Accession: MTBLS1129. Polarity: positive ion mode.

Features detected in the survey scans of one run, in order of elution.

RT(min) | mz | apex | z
3.03 | 692.382 | 4.7e3 | 2
3.03 | 710.165 | 4.5e3 | -
3.03 | 650.583 | 4.4e3 | -
3.03 | 565.908 | 3.8e3 | -
3.03 | 553.616 | 3.7e3 | 2
3.03 | 710.337 | 3.6e3 | -
3.03 | 547.950 | 3.1e3 | 3
3.03 | 605.814 | 1.9e4 | 2
3.03 | 608.385 | 1.6e4 | 1
3.03 | 616.806 | 1.4e4 | 2
3.03 | 624.787 | 1.0e4 | 2
3.03 | 613.337 | 8.8e3 | -
3.03 | 753.869 | 7.5e3 | -
3.03 | 760.884 | 7.3e3 | 2
3.03 | 422.183 | 7.2e3 | 3
3.03 | 396.884 | 7.1e3 | 3
3.03 | 404.208 | 6.4e3 | 3
3.03 | 667.276 | 6.1e3 | -
3.03 | 646.319 | 5.7e3 | -
3.03 | 753.701 | 5.1e3 | 3
3.03 | 832.418 | 5.0e3 | 2
3.03 | 307.403 | 4.8e3 | 2
3.03 | 646.461 | 4.7e3 | -
3.03 | 496.943 | 4.4e3 | 3
3.03 | 670.287 | 4.0e3 | 2
3.03 | 434.695 | 3.8e3 | -
3.03 | 646.611 | 3.6e3 | -
3.03 | 904.445 | 3.2e3 | -
3.04 | 453.676 | 7.5e3 | 2
3.04 | 646.179 | 4.6e3 | -
3.04 | 566.599 | 4.6e3 | -
3.04 | 830.917 | 4.5e3 | -
3.04 | 425.453 | 4.3e3 | -
3.04 | 425.205 | 4.2e3 | 2
3.04 | 485.585 | 7.1e3 | 3
3.04 | 273.955 | 5.2e3 | -
3.04 | 810.199 | 4.8e3 | -
3.04 | 498.232 | 3.7e3 | 3
3.04 | 694.603 | 3.6e3 | -
3.04 | 236.073 | 3.2e3 | -
